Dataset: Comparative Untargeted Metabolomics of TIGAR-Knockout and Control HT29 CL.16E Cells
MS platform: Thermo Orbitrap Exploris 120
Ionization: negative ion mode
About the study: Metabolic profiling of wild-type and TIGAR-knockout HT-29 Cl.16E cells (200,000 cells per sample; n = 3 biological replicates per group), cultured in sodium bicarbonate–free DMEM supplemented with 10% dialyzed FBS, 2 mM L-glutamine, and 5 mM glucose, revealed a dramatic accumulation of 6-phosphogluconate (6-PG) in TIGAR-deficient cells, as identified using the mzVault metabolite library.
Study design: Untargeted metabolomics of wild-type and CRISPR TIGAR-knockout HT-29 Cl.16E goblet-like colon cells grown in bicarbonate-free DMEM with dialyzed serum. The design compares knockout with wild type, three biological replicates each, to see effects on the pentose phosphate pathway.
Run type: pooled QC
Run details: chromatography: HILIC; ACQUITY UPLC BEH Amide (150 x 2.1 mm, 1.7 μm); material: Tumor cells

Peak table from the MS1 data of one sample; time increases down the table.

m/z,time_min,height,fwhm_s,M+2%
112.0153,7.32,1.7e5,3,-
109.0156,7.32,1.1e5,3,-
75.0088,7.32,1.1e5,4,-
91.0221,7.32,2.8e5,6,-
74.9908,7.33,1.8e5,6,-
74.0247,7.34,3.1e5,4,-
111.0200,7.34,2.0e5,5,-
74.9929,7.34,1.9e5,4,-
89.0244,7.34,4.8e5,6,-
116.9285,7.34,2.9e5,4,-
94.9774,7.34,1.5e5,5,-
94.9765,7.34,1.4e5,7,-
130.0509,7.34,1.0e5,5,-
88.0404,7.35,4.0e5,7,-
114.0560,7.35,2.8e5,2,-
102.0560,7.35,2.0e5,8,-
80.9652,7.35,1.8e5,17,-
85.0295,7.35,1.6e5,2,-
75.0088,7.35,1.3e5,8,-
77.9696,7.35,5.0e5,6,-
74.9938,7.35,1.3e5,2,-
73.0295,7.35,1.1e5,3,-
116.9286,7.37,2.9e5,7,-
85.0295,7.37,1.6e5,2,-
87.0451,7.37,1.4e5,6,-
119.0347,7.37,1.4e5,7,-
89.0428,7.37,5.7e5,9,-
78.9669,7.37,3.3e5,25,-
133.0142,7.37,1.6e5,9,-
144.0666,7.37,8.1e4,10,-
114.0561,7.38,2.7e5,4,-
112.0153,7.38,1.8e5,5,-
77.9696,7.38,5.1e5,4,-
111.0200,7.38,2.1e5,6,-
94.9767,7.38,1.7e5,8,-
72.9931,7.38,1.0e5,11,-
74.9938,7.39,1.3e5,4,-
109.0156,7.39,1.1e5,7,-
98.0247,7.40,1.5e5,6,-
102.0560,7.41,2.0e5,5,-
